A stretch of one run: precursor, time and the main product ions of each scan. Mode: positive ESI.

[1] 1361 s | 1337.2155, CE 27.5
peakList:
  947.013: 1000
  1232.000: 985
  231.026: 909
  532.403: 903
  1030.344: 899
  402.016: 874
  231.122: 828
  347.101: 814
  109.988: 804
  244.308: 801

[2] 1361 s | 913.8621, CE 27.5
peakList:
  913.861: 1000
  91.949: 308
  71.086: 173
  208.255: 142
  438.421: 139
  440.240: 138
  91.954: 134

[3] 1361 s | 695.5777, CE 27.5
peakList:
  91.950: 1000
  327.231: 955
  695.581: 626
  436.454: 278
  234.083: 278
  314.235: 249

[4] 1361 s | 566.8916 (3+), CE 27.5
peakList:
  226.952: 1000
  1566.042: 803
  1408.642: 719
  1145.337: 682
  1538.546: 644
  1247.038: 628
  1498.462: 591
  492.518: 574
  876.114: 565
  364.630: 483

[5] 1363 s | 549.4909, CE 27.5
peakList:
  93.037: 1000
  91.954: 903
  81.070: 678
  271.089: 436
  91.948: 417
  83.086: 378
  57.070: 338
  60.892: 326

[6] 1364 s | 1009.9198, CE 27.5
peakList:
  91.953: 1000
  1009.910: 941
  452.446: 211
  370.121: 205
  155.869: 185
  75.892: 177
  73.906: 175

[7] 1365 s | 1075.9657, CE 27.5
peakList:
  1075.962: 1000
  91.952: 311
  671.728: 92
  392.821: 91
  995.784: 90
  562.465: 89
  597.485: 84
  506.606: 82
  255.050: 78

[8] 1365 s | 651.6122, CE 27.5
peakList:
  91.951: 1000
  57.071: 691
  71.086: 647
  85.102: 472
  135.117: 403
  69.070: 376
  160.167: 329
  66.014: 297
  119.849: 291
  121.101: 280

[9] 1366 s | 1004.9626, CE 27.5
peakList:
  95.086: 1000
  91.951: 949
  71.086: 676
  97.101: 662
  787.749: 607
  495.441: 578
  731.689: 504
  109.101: 458
  81.070: 457
  759.723: 451

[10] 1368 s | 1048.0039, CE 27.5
peakList:
  91.955: 1000
  91.949: 786
  95.086: 542
  303.083: 426
  714.590: 404
  83.086: 366
  485.299: 353
  511.505: 348
  483.823: 322
  176.788: 304

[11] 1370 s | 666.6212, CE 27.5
peakList:
  91.951: 1000
  630.553: 304
  235.935: 283
  91.971: 278
  218.082: 243
  150.098: 237
  190.096: 212
  57.071: 206

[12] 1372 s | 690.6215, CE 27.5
peakList:
  91.950: 1000
  168.217: 330
  94.999: 301
  91.955: 293
  53.042: 276

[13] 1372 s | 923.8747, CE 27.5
peakList:
  71.086: 1000
  91.954: 905
  85.101: 665
  91.948: 503
  226.953: 450
  107.947: 317
  222.975: 303
  130.850: 268

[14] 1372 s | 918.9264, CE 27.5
peakList:
  91.952: 1000
  83.086: 523
  81.070: 513
  71.086: 511
  97.102: 507
  95.086: 494
  69.070: 462
  172.012: 460
  472.772: 431
  232.047: 406

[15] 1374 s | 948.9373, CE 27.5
peakList:
  91.949: 1000
  369.352: 787
  71.086: 673
  85.101: 542
  91.955: 517
  109.102: 347
  581.841: 313
  510.051: 294
  83.086: 271
  738.628: 261

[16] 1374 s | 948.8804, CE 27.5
peakList:
  71.086: 1000
  91.949: 814
  85.101: 767
  369.353: 664
  591.417: 657
  91.954: 529
  564.807: 497
  261.052: 480
  106.125: 475
  356.327: 447

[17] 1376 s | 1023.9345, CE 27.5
peakList:
  1023.930: 1000
  91.953: 386
  771.301: 124
  91.947: 121
  240.970: 97
  599.238: 94
  227.837: 84

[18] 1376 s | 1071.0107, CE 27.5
peakList:
  91.949: 1000
  91.955: 915
  773.735: 704
  226.952: 671
  81.070: 535
  240.967: 490
  97.102: 445
  95.086: 445
  802.120: 420
  109.102: 414

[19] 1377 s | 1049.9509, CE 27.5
peakList:
  1049.942: 1000
  91.949: 463
  91.954: 334
  770.714: 232
  755.256: 203
  1047.658: 198
  134.845: 163

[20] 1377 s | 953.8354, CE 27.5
peakList:
  585.487: 1000
  953.825: 718
  91.954: 170
  90.978: 137
  91.949: 123

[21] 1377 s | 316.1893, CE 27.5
peakList:
  316.189: 1000
  91.950: 165
  256.265: 54
  203.076: 26
  194.945: 25

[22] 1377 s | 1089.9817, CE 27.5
peakList:
  1089.967: 1000
  91.952: 384
  373.278: 272
  791.526: 255
  277.113: 225
  94.102: 202

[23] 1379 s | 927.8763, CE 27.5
peakList:
  927.872: 1000
  559.474: 928
  91.949: 454
  91.955: 381
  802.920: 200
  94.981: 169
  393.303: 159
  193.906: 157
  116.857: 143

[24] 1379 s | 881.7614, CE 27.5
peakList:
  881.752: 1000
  91.949: 487
  81.070: 197
  494.561: 184
  350.776: 180
  166.182: 175
  219.785: 169
  70.010: 167
  234.150: 150
  148.892: 150

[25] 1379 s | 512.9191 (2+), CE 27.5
peakList:
  91.952: 1000
  748.676: 499
  790.766: 498
  684.711: 442
  103.816: 342
  86.951: 338

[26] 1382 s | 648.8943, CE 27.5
peakList:
  91.950: 1000
  210.031: 322
  397.127: 312
  287.335: 310
  363.780: 307
  228.809: 292
  379.874: 291
  177.800: 289
  67.098: 260
  64.918: 252

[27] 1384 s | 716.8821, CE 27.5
peakList:
  91.954: 1000
  240.967: 328
  559.412: 309
  103.072: 302
  555.171: 275
  102.982: 265
  65.026: 261

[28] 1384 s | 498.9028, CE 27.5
peakList:
  91.953: 1000
  444.962: 576
  142.046: 507
  393.237: 501

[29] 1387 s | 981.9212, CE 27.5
peakList:
  981.922: 1000
  91.954: 316
  91.948: 172
  478.742: 100
  577.409: 93
  463.892: 93
  304.795: 90
  142.173: 84
  438.728: 74
  143.023: 69

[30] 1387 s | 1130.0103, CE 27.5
peakList:
  1130.001: 1000
  694.817: 311
  91.954: 286
  539.554: 285
  702.274: 284
  366.117: 270
  871.224: 268
  439.505: 246
  147.016: 241
  91.949: 230

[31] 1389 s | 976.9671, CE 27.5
peakList:
  91.954: 1000
  71.086: 743
  85.102: 538
  114.950: 282
  429.027: 281
  167.137: 271

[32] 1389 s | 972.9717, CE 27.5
peakList:
  91.954: 1000
  91.948: 950
  418.355: 537
  749.796: 486
  95.086: 461
  97.102: 432
  550.681: 425
  289.790: 414
  175.185: 394
  122.859: 394

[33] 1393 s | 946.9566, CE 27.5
peakList:
  91.955: 1000
  91.948: 558
  97.102: 358
  119.089: 319
  299.677: 317
  372.904: 300
  479.580: 296
  83.086: 295
  81.070: 289

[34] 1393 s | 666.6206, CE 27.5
peakList:
  91.953: 1000
  146.027: 312
  267.341: 307
  154.792: 303
  53.218: 287
  70.167: 269
  68.787: 262
  51.568: 256
  62.663: 244
  59.660: 243

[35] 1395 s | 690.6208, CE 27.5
peakList:
  91.951: 1000
  570.208: 460
  237.800: 357
  77.040: 341

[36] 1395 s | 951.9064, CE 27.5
peakList:
  951.913: 1000
  91.950: 250
  71.086: 226
  106.886: 148
  307.002: 146
  150.011: 144
  338.906: 135
  85.101: 135
  68.075: 125

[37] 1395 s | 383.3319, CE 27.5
peakList:
  383.332: 1000
  81.070: 93
  247.243: 58
  91.952: 52
  244.012: 35
  126.003: 34
  263.332: 34
  86.997: 29
  53.989: 22

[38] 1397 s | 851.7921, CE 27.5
peakList:
  91.952: 1000
  578.518: 833
  552.506: 524
  551.501: 360
  719.591: 352
  321.008: 335
  779.721: 332
  402.468: 292
  219.027: 289
  221.990: 287

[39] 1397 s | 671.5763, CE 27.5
peakList:
  91.950: 1000
  303.231: 790
  286.170: 499
  183.227: 475
  147.988: 470
  360.193: 468
  319.798: 464
  83.872: 429
  119.989: 377

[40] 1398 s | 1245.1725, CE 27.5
peakList:
  91.954: 1000
  95.086: 771
  91.948: 702
  971.892: 603
  523.474: 554
  467.412: 475
  495.440: 450
  370.317: 366
  133.973: 321

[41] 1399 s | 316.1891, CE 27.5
peakList:
  316.189: 1000
  91.952: 46
  171.913: 27

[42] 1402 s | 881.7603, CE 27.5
peakList:
  881.758: 1000
  91.950: 536
  577.517: 285
  599.496: 257
  625.521: 165
  270.084: 132
  385.973: 132

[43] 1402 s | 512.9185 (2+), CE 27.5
peakList:
  91.952: 1000
  240.386: 446
  174.450: 445
  666.779: 441
  114.540: 398
  212.906: 375
  73.907: 361
  80.482: 328

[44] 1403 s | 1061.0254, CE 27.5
peakList:
  91.954: 1000
  91.948: 591
  95.086: 490
  367.863: 435
  438.260: 397
  118.938: 369
  147.177: 358
  639.431: 355
  522.243: 353
  968.071: 353

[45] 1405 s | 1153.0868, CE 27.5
peakList:
  91.953: 1000
  325.723: 422
  212.245: 409
  682.439: 404
  733.669: 398
  853.805: 396
  1101.852: 395
  790.284: 393
  226.952: 389
  395.018: 384

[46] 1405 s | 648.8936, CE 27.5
peakList:
  91.949: 1000
  433.074: 688
  553.856: 586
  418.128: 573
  67.037: 499

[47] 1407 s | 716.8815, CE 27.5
peakList:
  91.955: 1000
  91.948: 704
  226.953: 598
  240.969: 501
  609.033: 419
  577.832: 413
  618.067: 410
  505.264: 379
  553.511: 361
  170.008: 335

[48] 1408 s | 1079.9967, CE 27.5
peakList:
  1079.995: 1000
  91.950: 589
  184.074: 174
  573.485: 165
  216.891: 122
  554.389: 117
  216.768: 109

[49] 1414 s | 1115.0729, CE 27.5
peakList:
  91.952: 1000
  577.516: 882
  815.777: 875
  841.797: 761
  81.070: 562
  109.101: 440
  813.767: 357
  85.101: 356
  83.086: 351
  95.086: 343

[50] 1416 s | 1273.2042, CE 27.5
peakList:
  91.953: 1000
  95.086: 487
  523.474: 460
  495.442: 373
  916.345: 349
  1200.949: 349
  372.378: 333
  487.488: 312
  152.988: 295
  91.948: 282

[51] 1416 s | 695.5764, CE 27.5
peakList:
  91.953: 1000
  327.230: 569
  695.571: 398
  526.414: 343
  314.250: 290
  669.775: 279
  265.890: 275
  141.128: 257
  81.922: 245
  335.989: 245

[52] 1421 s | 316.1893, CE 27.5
peakList:
  316.189: 1000
  268.948: 37
  130.004: 31
  107.846: 30
  90.921: 29

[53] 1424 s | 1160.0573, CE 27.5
peakList:
  1160.063: 1000
  91.953: 452
  573.549: 170
  979.128: 170
  259.751: 166
  951.350: 164
  372.019: 157
  281.978: 140
  318.905: 131
  130.892: 130

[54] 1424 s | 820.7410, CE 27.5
peakList:
  91.952: 1000
  507.277: 377
  128.120: 356
  144.016: 344
  285.130: 325
  75.105: 317
  225.853: 314
  320.749: 309

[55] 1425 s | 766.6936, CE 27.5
peakList:
  91.951: 1000
  598.622: 545
  189.927: 524
  213.219: 520
  81.070: 518
  513.656: 493
  66.990: 388

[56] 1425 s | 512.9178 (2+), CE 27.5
peakList:
  91.952: 1000
  775.246: 694
  89.061: 668
  318.798: 627
  548.103: 620
  112.668: 596
  145.889: 561
  388.742: 539
  73.094: 511
  158.042: 509

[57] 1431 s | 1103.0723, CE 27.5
peakList:
  829.797: 1000
  91.949: 954
  551.504: 497
  1078.457: 475
  95.086: 436
  594.998: 397
  167.124: 380
  109.102: 362
  707.220: 355
  139.062: 328

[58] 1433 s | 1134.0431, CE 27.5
peakList:
  1134.046: 1000
  91.953: 967
  314.305: 240
  513.915: 217
  137.986: 217
  370.825: 206
  107.988: 194

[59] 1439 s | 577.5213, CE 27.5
peakList:
  93.037: 1000
  91.950: 913
  95.086: 891
  97.102: 851
  81.070: 642
  109.102: 585
  83.086: 579
  57.070: 512
  375.080: 499
  370.102: 486

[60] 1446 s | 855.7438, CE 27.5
peakList:
  855.743: 1000
  91.951: 465
  226.955: 254
  679.297: 251
  502.714: 238
  274.318: 217

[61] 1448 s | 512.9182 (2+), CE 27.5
peakList:
  91.954: 1000
  91.948: 917
  168.060: 708
  337.332: 646
  553.314: 609
  229.896: 579
  159.902: 533
  84.228: 519
  116.519: 479

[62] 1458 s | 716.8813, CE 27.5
peakList:
  91.951: 1000
  240.967: 646
  226.952: 407
  632.990: 307
  176.933: 304
  53.030: 260
  67.000: 245
  84.068: 231

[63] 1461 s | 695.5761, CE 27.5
peakList:
  327.231: 1000
  695.583: 694
  91.949: 661
  91.955: 605
  123.876: 335
  256.911: 304
  295.036: 301
  139.172: 293
  232.800: 292

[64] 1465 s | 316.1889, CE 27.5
peakList:
  316.189: 1000
  91.950: 62
  256.264: 44
  62.960: 30
  54.069: 26

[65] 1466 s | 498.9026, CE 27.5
peakList:
  91.953: 1000
  91.948: 558
  169.510: 490
  66.303: 483
  94.176: 441
  384.996: 429
  102.269: 414
  82.286: 379
  62.775: 360
  55.146: 341

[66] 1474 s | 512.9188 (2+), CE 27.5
peakList:
  91.952: 1000
  298.130: 383
  286.532: 351
  406.073: 347
  644.909: 346
  93.476: 324
  91.947: 319
  78.833: 299
  75.976: 293
  94.014: 289

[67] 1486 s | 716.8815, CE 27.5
peakList:
  91.952: 1000
  226.952: 589
  240.967: 546
  515.106: 312
  252.932: 295
  161.087: 255
  82.042: 217

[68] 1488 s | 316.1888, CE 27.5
peakList:
  316.189: 1000
  91.952: 58
  260.126: 51
  256.265: 43
  280.181: 33
  77.980: 32
  91.094: 27

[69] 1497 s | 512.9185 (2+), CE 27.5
peakList:
  91.951: 1000
  820.564: 579
  200.420: 535
  108.550: 512
  412.921: 498
  80.249: 458
  163.189: 457
  139.164: 417
  222.501: 413
  172.980: 410

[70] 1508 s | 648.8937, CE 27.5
peakList:
  91.953: 1000
  400.338: 496
  353.986: 491
  419.060: 486
  85.019: 417

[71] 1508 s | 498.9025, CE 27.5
peakList:
  91.950: 1000
  308.156: 434
  103.991: 381
  91.956: 374

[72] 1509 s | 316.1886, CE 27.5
peakList:
  316.189: 1000
  91.951: 41
  169.098: 37
  256.267: 34
  55.989: 24
  51.965: 23
  59.022: 22

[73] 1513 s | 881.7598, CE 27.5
peakList:
  881.749: 1000
  91.950: 604
  233.192: 412
  386.240: 386
  75.057: 345
  65.984: 299

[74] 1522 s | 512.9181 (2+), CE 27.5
peakList:
  91.952: 1000
  968.348: 384
  399.151: 364
  347.828: 361
  751.301: 357
  259.751: 330
  240.967: 325
  223.819: 319
  110.302: 303
  152.226: 293

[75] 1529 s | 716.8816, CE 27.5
peakList:
  226.953: 1000
  91.949: 973
  240.967: 798
  498.355: 439
  699.682: 432
  273.133: 379
  279.090: 379
  127.061: 331
  62.053: 294

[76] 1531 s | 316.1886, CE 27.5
peakList:
  316.189: 1000
  260.127: 54
  91.953: 42
  76.899: 28
  182.837: 26
  69.018: 24

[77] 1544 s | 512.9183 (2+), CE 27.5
peakList:
  91.954: 1000
  824.072: 720
  119.071: 678
  240.967: 639
  126.260: 636
  157.849: 620
  289.602: 586
  100.523: 541
  94.552: 524

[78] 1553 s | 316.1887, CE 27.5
peakList:
  316.189: 1000
  260.127: 78
  91.954: 31
  82.870: 29
  282.005: 28
  251.211: 28
  77.055: 26
  66.983: 26

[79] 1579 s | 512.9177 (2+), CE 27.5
peakList:
  91.952: 1000
  564.139: 482
  924.004: 482
  163.537: 463
  111.396: 442
  138.661: 430
  105.076: 400
  71.759: 377
  74.814: 365
  88.868: 350

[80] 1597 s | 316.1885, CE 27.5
peakList:
  316.189: 1000
  260.125: 64
  256.265: 64
  91.951: 49
  299.318: 29
  182.149: 28
  85.021: 28
  74.075: 26

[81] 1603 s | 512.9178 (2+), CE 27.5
peakList:
  91.949: 1000
  91.955: 734
  961.685: 483
  370.303: 474
  956.375: 468
  108.513: 406
  351.868: 405
  203.713: 365
  134.811: 356
  347.812: 338

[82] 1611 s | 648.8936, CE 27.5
peakList:
  91.952: 1000
  240.968: 308
  437.424: 280
  469.407: 276

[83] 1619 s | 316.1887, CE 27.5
peakList:
  316.189: 1000
  260.127: 41
  256.265: 34
  223.193: 30
  230.164: 26
  296.251: 26
  111.091: 25
  86.902: 22

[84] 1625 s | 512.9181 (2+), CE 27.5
peakList:
  91.948: 1000
  91.953: 977
  226.952: 882
  562.542: 865
  358.130: 816
  394.696: 812
  248.102: 723
  327.901: 674
  755.484: 659
  600.168: 640

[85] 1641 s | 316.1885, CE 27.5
peakList:
  316.189: 1000
  91.950: 100
  185.145: 38
  260.127: 33
  83.094: 32

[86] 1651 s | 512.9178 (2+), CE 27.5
peakList:
  91.950: 1000
  452.451: 659
  499.092: 583
  358.860: 549
  226.990: 533
  376.339: 498
  520.186: 498
  237.829: 473
  84.460: 467

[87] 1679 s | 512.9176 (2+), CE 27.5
peakList:
  91.951: 1000
  240.968: 481
  995.163: 416
  301.351: 344
  85.566: 334
  74.979: 332
  298.933: 325
  261.861: 323
  409.314: 317

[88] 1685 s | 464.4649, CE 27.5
peakList:
  464.467: 1000
  91.951: 114
  119.138: 74
  349.215: 71
  328.115: 68
  120.864: 62

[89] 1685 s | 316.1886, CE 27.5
peakList:
  316.189: 1000
  260.127: 43
  133.110: 38
  260.154: 33
  174.834: 28
  99.913: 27
  226.079: 26

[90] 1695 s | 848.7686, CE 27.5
peakList:
  91.952: 1000
  307.682: 277
  285.104: 260
  347.425: 212

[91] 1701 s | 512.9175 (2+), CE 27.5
peakList:
  91.950: 1000
  562.907: 539
  239.392: 455
  77.356: 446
  122.393: 425
  125.383: 420
  103.651: 419
  80.180: 390
  97.132: 379

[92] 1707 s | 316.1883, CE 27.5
peakList:
  316.189: 1000
  91.952: 72
  103.722: 33
  108.831: 30
  94.355: 28

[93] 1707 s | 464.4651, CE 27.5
peakList:
  464.465: 1000
  91.949: 127
  91.954: 110
  379.953: 78
  242.174: 73
  431.215: 68
  119.928: 68

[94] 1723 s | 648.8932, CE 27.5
peakList:
  91.950: 1000
  112.379: 360
  104.291: 360
  152.228: 304
  81.228: 302
  87.028: 290
  53.662: 266
  51.156: 245

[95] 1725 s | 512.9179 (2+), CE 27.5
peakList:
  91.950: 1000
  788.808: 618
  622.755: 597
  354.104: 590
  348.245: 536
  307.917: 523
  182.806: 471
  104.950: 460
  138.096: 457
  86.889: 411

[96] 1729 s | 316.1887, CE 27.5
peakList:
  316.189: 1000
  256.264: 62
  260.127: 48
  91.953: 39
  176.949: 30

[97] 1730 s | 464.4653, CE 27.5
peakList:
  464.466: 1000
  91.951: 172
  246.188: 67
  128.831: 65

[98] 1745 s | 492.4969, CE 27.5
peakList:
  492.497: 1000
  91.951: 308
  139.176: 116
  99.987: 108

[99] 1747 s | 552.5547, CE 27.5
peakList:
  492.498: 1000
  91.952: 76
  492.429: 56
  269.270: 43

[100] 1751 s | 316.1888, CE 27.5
peakList:
  316.189: 1000
  260.128: 39
  175.072: 35
  91.949: 34
  80.079: 31
  246.174: 31
  59.971: 28
  162.809: 28
  74.002: 25

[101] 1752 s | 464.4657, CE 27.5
peakList:
  464.467: 1000
  91.952: 154
  425.887: 61
  212.169: 61
  181.028: 59
  179.877: 59
  387.965: 58
  155.986: 58
  162.087: 55
  81.062: 51

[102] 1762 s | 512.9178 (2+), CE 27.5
peakList:
  91.949: 1000
  91.954: 959
  518.263: 606
  955.424: 573
  203.387: 524
  500.669: 498
  79.023: 492
  87.105: 474
  85.474: 438

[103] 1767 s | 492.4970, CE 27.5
peakList:
  492.499: 1000
  91.951: 297
  430.168: 117
  142.032: 84

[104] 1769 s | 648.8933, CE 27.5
peakList:
  91.950: 1000
  226.952: 521
  136.381: 331
  82.683: 324
  123.739: 318
  92.883: 307
  62.166: 294
  56.628: 276
  62.526: 270
  51.529: 260

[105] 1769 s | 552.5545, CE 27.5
peakList:
  492.498: 1000
  91.950: 104

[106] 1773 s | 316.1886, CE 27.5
peakList:
  316.189: 1000
  91.953: 50
  276.792: 36
  115.328: 31
  56.630: 28
  54.308: 26
  81.664: 26

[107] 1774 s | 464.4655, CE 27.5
peakList:
  464.466: 1000
  91.950: 170
  144.047: 82
  296.061: 80
  209.256: 79
  297.147: 67
  63.918: 65
  50.047: 52

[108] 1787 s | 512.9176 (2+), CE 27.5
peakList:
  91.949: 1000
  91.954: 929
  820.956: 727
  211.641: 536
  87.365: 533
  120.141: 529
  127.209: 528
  767.497: 526
  150.255: 517
  382.735: 505

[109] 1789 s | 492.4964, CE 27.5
peakList:
  492.497: 1000
  91.949: 119
  91.953: 112
  322.900: 92
  291.013: 89
  403.772: 88
  488.545: 88
  378.032: 83
  98.010: 76
  92.060: 70

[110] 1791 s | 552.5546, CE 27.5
peakList:
  492.498: 1000
  91.950: 56

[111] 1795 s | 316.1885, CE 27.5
peakList:
  316.190: 1000
  256.266: 41
  91.948: 31
  57.083: 24

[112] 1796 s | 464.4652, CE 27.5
peakList:
  464.466: 1000
  91.951: 101
  305.762: 64
  222.813: 60
  166.803: 60
  144.141: 57
  62.002: 48

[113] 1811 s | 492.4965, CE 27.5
peakList:
  492.498: 1000
  91.954: 152
  91.948: 100
  392.819: 95
  109.126: 83
  157.147: 78
  87.983: 73

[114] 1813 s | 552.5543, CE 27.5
peakList:
  492.498: 1000
  91.953: 60

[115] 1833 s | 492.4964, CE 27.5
peakList:
  492.497: 1000
  91.952: 169
  140.157: 78
  319.712: 77
  192.156: 74
  248.128: 73
  87.061: 66

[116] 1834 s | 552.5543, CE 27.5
peakList:
  492.498: 1000
  91.953: 53

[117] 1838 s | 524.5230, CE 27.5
peakList:
  464.466: 1000
  91.952: 49
  405.837: 48

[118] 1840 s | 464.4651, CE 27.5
peakList:
  464.466: 1000
  91.953: 114
  91.948: 68
  329.184: 58
  97.985: 52
  50.934: 43

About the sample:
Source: Mus musculus
Instrument: Thermo Q Exactive Orbitrap
Study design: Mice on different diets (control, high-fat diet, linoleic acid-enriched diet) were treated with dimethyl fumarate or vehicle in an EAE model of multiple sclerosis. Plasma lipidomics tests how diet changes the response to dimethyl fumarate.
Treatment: vehicle
Medium: linoleic acid-enriched diet
Material: blood plasma
Run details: chromatography: Reversed phase; Thermo Acclaim C30 (150 x 2.1mm,3um); sample source: Plasma
Study: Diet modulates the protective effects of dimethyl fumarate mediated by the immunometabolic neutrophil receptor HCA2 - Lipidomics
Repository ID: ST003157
